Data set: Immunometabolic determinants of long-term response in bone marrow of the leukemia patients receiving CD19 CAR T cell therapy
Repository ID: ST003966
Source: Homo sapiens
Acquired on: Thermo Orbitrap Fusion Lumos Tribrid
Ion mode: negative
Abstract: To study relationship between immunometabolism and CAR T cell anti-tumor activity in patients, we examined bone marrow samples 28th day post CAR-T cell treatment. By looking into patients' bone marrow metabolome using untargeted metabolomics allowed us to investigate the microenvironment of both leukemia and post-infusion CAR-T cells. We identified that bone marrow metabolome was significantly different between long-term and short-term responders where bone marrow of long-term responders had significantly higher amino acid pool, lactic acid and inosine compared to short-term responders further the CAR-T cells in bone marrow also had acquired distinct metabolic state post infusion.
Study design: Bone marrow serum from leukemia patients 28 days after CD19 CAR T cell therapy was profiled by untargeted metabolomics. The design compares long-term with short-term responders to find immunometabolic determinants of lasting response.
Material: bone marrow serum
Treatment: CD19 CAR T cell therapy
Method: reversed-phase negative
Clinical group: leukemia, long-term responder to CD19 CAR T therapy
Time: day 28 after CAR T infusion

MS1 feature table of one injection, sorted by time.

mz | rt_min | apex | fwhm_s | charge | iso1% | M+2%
294.982 | 8.75 | 6.3e5 | 5 | - | - | -
239.903 | 8.75 | 4.4e5 | 39 | - | - | -
190.928 | 8.75 | 4.0e5 | 40 | - | - | -
158.979 | 8.75 | 3.6e5 | 34 | - | - | -
277.144 | 8.75 | 2.7e5 | 5 | - | - | -
236.096 | 8.75 | 2.7e5 | 3 | - | - | -
213.023 | 8.75 | 2.4e5 | 3 | - | - | -
261.016 | 8.76 | 4.6e5 | 37 | - | - | -
753.407 | 8.76 | 2.9e5 | 3 | - | - | -
316.987 | 8.77 | 8.0e5 | 18 | - | - | -
224.996 | 8.77 | 7.3e5 | 43 | - | - | -
647.237 | 8.77 | 3.9e5 | 2 | - | - | -
481.244 | 8.77 | 3.7e5 | 3 | - | - | -
177.092 | 8.77 | 3.2e5 | 2 | - | - | -
320.998 | 8.78 | 1.4e6 | 26 | - | - | -
288.992 | 8.78 | 5.9e5 | 47 | - | - | -
227.012 | 8.78 | 2.4e5 | 44 | - | - | -
555.030 | 8.78 | 2.1e5 | 4 | - | - | -
533.333 | 8.79 | 8.3e5 | 3 | - | - | -
318.983 | 8.79 | 7.9e5 | 37 | - | - | -
447.135 | 8.79 | 7.6e5 | 9 | - | - | -
296.979 | 8.79 | 5.7e5 | 7 | - | - | -
267.160 | 8.80 | 5.1e5 | 3 | - | - | -
478.997 | 8.80 | 1.9e5 | 10 | - | - | -
280.985 | 8.81 | 8.7e5 | 41 | - | - | -
198.999 | 8.81 | 3.9e5 | 33 | - | - | -
495.260 | 8.82 | 9.4e5 | 2 | - | - | -
437.291 | 8.83 | 1.3e6 | 2 | - | - | -
548.232 | 8.83 | 9.1e5 | 2 | - | - | -
121.066 | 8.83 | 7.6e5 | 2 | - | - | -
629.331 | 8.83 | 6.1e5 | 2 | - | - | -
525.107 | 8.83 | 5.8e5 | 2 | - | - | -
297.017 | 8.83 | 4.3e5 | 61 | - | - | -
281.022 | 8.83 | 3.0e5 | 35 | - | - | -
357.037 | 8.83 | 2.2e5 | 30 | - | - | -
502.997 | 8.83 | 2.0e5 | 10 | - | - | -
337.029 | 8.84 | 1.1e6 | 40 | - | - | -
342.983 | 8.84 | 7.0e5 | 6 | - | - | -
493.244 | 8.84 | 4.5e5 | 3 | - | - | -
483.141 | 8.84 | 2.3e5 | 4 | - | - | -
175.025 | 8.85 | 6.5e5 | 4 | - | - | -
219.005 | 8.85 | 5.1e5 | 39 | - | - | -
279.160 | 8.85 | 3.1e5 | 5 | - | - | -
129.936 | 8.85 | 2.2e5 | 27 | - | - | -
245.021 | 8.85 | 2.1e5 | 4 | - | - | -
411.203 | 8.86 | 1.1e6 | 2 | - | - | -
204.989 | 8.87 | 9.0e5 | 48 | - | - | -
307.019 | 8.87 | 6.1e5 | 25 | - | - | -
487.042 | 8.87 | 2.1e5 | 15 | - | - | -
497.045 | 8.87 | 1.9e5 | 29 | - | - | -
335.014 | 8.88 | 8.9e5 | 55 | - | - | -
269.176 | 8.88 | 8.2e5 | 3 | - | - | -
315.008 | 8.88 | 8.2e5 | 56 | - | - | -
542.337 | 8.88 | 7.7e5 | 19 | - | - | -
295.001 | 8.88 | 7.5e5 | 47 | - | - | -
245.003 | 8.88 | 7.4e5 | 49 | - | - | -
353.024 | 8.88 | 7.0e5 | 73 | - | - | -
319.019 | 8.88 | 5.9e5 | 40 | - | - | -
313.011 | 8.89 | 7.4e5 | 63 | - | - | -
365.024 | 8.89 | 7.4e5 | 78 | - | - | -
327.008 | 8.89 | 6.6e5 | 55 | - | - | -
231.005 | 8.89 | 6.1e5 | 46 | - | - | -
351.045 | 8.89 | 3.9e5 | 42 | - | - | -
350.210 | 8.90 | 6.9e5 | 2 | - | - | -
507.329 | 8.90 | 5.5e5 | 33 | - | - | -
251.012 | 8.90 | 4.0e5 | 45 | - | - | -
469.242 | 8.90 | 3.8e5 | 2 | - | - | -
329.023 | 8.90 | 3.6e5 | 43 | - | - | -
351.026 | 8.90 | 3.6e5 | 41 | - | - | -
221.004 | 8.90 | 2.9e5 | 102 | - | - | -
356.979 | 8.90 | 2.5e5 | 5 | - | - | -
379.001 | 8.91 | 1.3e6 | 50 | - | - | -
609.365 | 8.91 | 1.1e6 | 7 | 1 | 44 | -
253.144 | 8.91 | 5.8e5 | 2 | - | - | -
526.248 | 8.91 | 2.8e5 | 4 | - | - | -
346.995 | 8.92 | 9.6e5 | 49 | - | - | -
349.029 | 8.92 | 4.3e5 | 48 | - | - | -
291.160 | 8.93 | 8.4e5 | 3 | - | - | -
306.982 | 8.93 | 4.5e5 | 18 | - | - | -
293.022 | 8.93 | 3.3e5 | 39 | - | - | -
102.934 | 8.93 | 2.1e5 | 6 | - | - | -
255.026 | 8.93 | 2.0e5 | 3 | - | - | -
519.260 | 8.94 | 3.2e5 | 4 | - | - | -
471.260 | 8.95 | 1.3e6 | 3 | - | - | -
338.989 | 8.95 | 1.1e6 | 19 | - | - | -
369.174 | 8.95 | 9.0e5 | 6 | - | - | -
303.160 | 8.95 | 4.4e5 | 5 | - | - | -
285.207 | 8.95 | 3.1e5 | 4 | - | - | -
485.044 | 8.95 | 2.6e5 | 6 | - | - | -
221.155 | 8.96 | 1.4e6 | 2 | - | - | -
300.992 | 8.96 | 1.3e6 | 44 | - | - | -
369.035 | 8.96 | 8.2e5 | 52 | - | - | -
328.986 | 8.96 | 4.5e5 | 29 | - | - | -
263.012 | 8.96 | 4.5e5 | 109 | - | - | -
381.035 | 8.96 | 4.5e5 | 55 | - | - | -
407.033 | 8.96 | 4.0e5 | 66 | - | - | -
327.026 | 8.96 | 3.7e5 | 61 | - | - | -
379.039 | 8.96 | 3.6e5 | 40 | - | - | -
309.017 | 8.96 | 3.5e5 | 47 | - | - | -
634.334 | 8.96 | 3.2e5 | 27 | - | - | -
